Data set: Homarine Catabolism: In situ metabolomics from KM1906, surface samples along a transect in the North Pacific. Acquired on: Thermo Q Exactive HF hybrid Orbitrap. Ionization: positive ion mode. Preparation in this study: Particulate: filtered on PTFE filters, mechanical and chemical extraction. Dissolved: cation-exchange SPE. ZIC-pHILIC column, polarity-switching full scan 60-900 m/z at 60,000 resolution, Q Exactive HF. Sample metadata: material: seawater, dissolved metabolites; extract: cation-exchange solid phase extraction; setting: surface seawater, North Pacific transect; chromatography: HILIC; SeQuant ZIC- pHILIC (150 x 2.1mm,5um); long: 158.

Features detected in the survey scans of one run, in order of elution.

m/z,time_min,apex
257.153,9.26,4.8e4
722.977,9.26,2.1e4
244.118,9.28,5.5e4
205.993,9.28,3.1e4
456.884,9.28,2.4e4
148.035,9.29,5.3e4
156.984,9.29,3.6e4
122.060,9.29,2.1e4
154.086,9.29,1.7e4
139.112,9.29,1.6e4
144.102,9.29,1.6e4
105.070,9.29,1.6e4
129.102,9.29,1.6e4
113.060,9.29,1.5e4
520.356,9.31,2.6e4
516.805,9.31,2.0e4
222.950,9.31,2.0e4
207.040,9.31,1.9e4
231.159,9.31,1.8e4
140.143,9.31,1.8e4
188.128,9.31,1.7e4
117.139,9.31,1.7e4
72.045,9.31,1.6e4
200.859,9.31,1.5e4
351.991,9.32,4.9e4
198.011,9.32,4.1e4
409.950,9.32,2.8e4
202.108,9.32,2.2e4
114.067,9.32,1.8e4
170.154,9.32,1.7e4
138.055,9.32,1.6e4
164.107,9.32,1.5e4
138.907,9.34,5.7e4
121.975,9.34,4.0e4
217.118,9.34,1.7e4
263.952,9.34,1.6e4
198.862,9.35,4.2e4
288.156,9.35,1.7e4
140.904,9.37,5.2e4
256.821,9.37,3.4e4
680.481,9.37,2.1e4
137.082,9.37,1.9e4
116.127,9.37,1.8e4
96.922,9.38,3.9e4
254.824,9.38,2.8e4
289.176,9.38,2.3e4
208.170,9.38,1.4e4
294.033,9.40,4.3e4
196.865,9.40,4.1e4
115.051,9.40,2.4e4
219.941,9.40,1.8e4
147.997,9.40,1.7e4
241.003,9.40,1.6e4
115.087,9.40,1.5e4
185.165,9.40,1.5e4
407.953,9.42,2.7e4
151.097,9.42,1.9e4
73.065,9.42,1.6e4
289.249,9.42,1.6e4
537.166,9.42,1.6e4
632.812,9.42,1.6e4
353.936,9.43,3.0e4
213.094,9.43,1.8e4
186.197,9.43,1.8e4
189.015,9.45,2.2e4
146.000,9.46,4.4e4
71.050,9.46,2.0e4
312.872,9.46,1.8e4
116.053,9.46,1.7e4
476.857,9.48,2.0e4
171.102,9.48,1.9e4
174.113,9.48,1.9e4
133.061,9.48,1.8e4
276.895,9.49,3.6e4
336.862,9.49,2.3e4
355.935,9.49,1.8e4
247.129,9.51,2.3e4
188.948,9.51,1.5e4
332.186,9.53,1.7e4
209.154,9.53,1.6e4
210.930,9.53,1.5e4
255.021,9.56,2.1e4
218.211,9.57,1.7e4
147.080,9.59,1.7e4
358.877,9.59,1.6e4
145.986,9.59,1.5e4
138.091,9.59,1.5e4
227.275,9.60,1.9e4
130.123,9.60,1.7e4
89.035,9.62,7.3e4
134.081,9.62,5.2e4
133.105,9.62,2.1e4
680.480,9.62,1.5e4
148.097,9.64,2.0e4
116.127,9.64,1.7e4
294.877,9.64,1.5e4
141.955,9.65,2.1e4
209.013,9.65,1.6e4
200.968,9.67,2.4e4
256.059,9.67,2.2e4
157.097,9.67,2.0e4
150.091,9.67,1.7e4
208.170,9.67,1.7e4
117.066,9.67,1.5e4
244.263,9.67,1.5e4
126.053,9.68,2.6e4
188.128,9.68,2.5e4
210.930,9.68,1.9e4
398.913,9.68,1.8e4
123.117,9.68,1.7e4
154.059,9.68,1.5e4
185.154,9.70,1.6e4
369.135,9.72,2.0e4
171.102,9.72,1.8e4
130.134,9.72,1.6e4
144.081,9.72,1.5e4
106.972,9.72,1.5e4
194.998,9.72,1.4e4
250.051,9.73,6.6e4
192.057,9.73,3.2e4
102.055,9.73,2.7e4
253.029,9.73,2.6e4
234.134,9.73,2.0e4
222.950,9.73,1.9e4
390.964,9.73,1.5e4
215.164,9.73,1.5e4
170.072,9.73,1.4e4
202.144,9.73,1.4e4
162.985,9.75,2.5e4
300.977,9.75,1.6e4
226.035,9.75,1.6e4
282.031,9.75,1.6e4
175.054,9.75,1.5e4
360.852,9.75,1.4e4
375.887,9.75,1.4e4
96.033,9.76,1.8e4
227.278,9.76,1.8e4
142.080,9.76,1.5e4
212.033,9.78,3.3e4
166.975,9.78,2.0e4
343.154,9.78,2.0e4
201.087,9.78,1.5e4
193.050,9.79,3.4e4
109.076,9.79,2.1e4
88.022,9.79,1.7e4
247.049,9.81,2.4e4
188.027,9.81,2.2e4
228.123,9.81,1.9e4
122.007,9.81,1.8e4
152.128,9.81,1.5e4
198.149,9.81,1.5e4
136.062,9.81,1.5e4
82.066,9.81,1.5e4
124.040,9.81,1.4e4
162.113,9.82,5.5e4
136.047,9.82,4.0e4
187.144,9.82,3.4e4
396.395,9.82,2.0e4
159.065,9.82,1.6e4
111.081,9.82,1.5e4
243.207,9.82,1.4e4
284.295,9.82,1.4e4
224.113,9.84,3.0e4
182.048,9.84,2.4e4
92.071,9.84,2.0e4
207.028,9.84,1.9e4
89.060,9.84,1.9e4
340.349,9.84,1.7e4
142.996,9.84,1.7e4
158.096,9.84,1.6e4
164.981,9.86,2.1e4
123.117,9.86,1.9e4
356.280,9.86,1.8e4
304.900,9.86,1.7e4
392.960,9.86,1.5e4
77.039,9.89,2.4e4
151.097,9.89,1.8e4
174.113,9.89,1.6e4
146.118,9.90,3.7e4
398.913,9.90,1.8e4
246.099,9.90,1.6e4
113.060,9.90,1.5e4
188.092,9.92,2.2e4
102.067,9.92,2.0e4
196.061,9.92,2.0e4
105.068,9.92,1.7e4
179.074,9.92,1.6e4
86.097,9.92,1.6e4
140.037,9.92,1.5e4
170.154,9.92,1.4e4
178.107,9.93,3.2e4
114.067,9.93,2.3e4
316.955,9.93,1.8e4
322.867,9.93,1.7e4
480.862,9.93,1.6e4
154.059,9.93,1.5e4
208.935,9.95,3.9e4
143.045,9.95,2.0e4
209.013,9.96,1.7e4
115.076,9.98,1.8e4
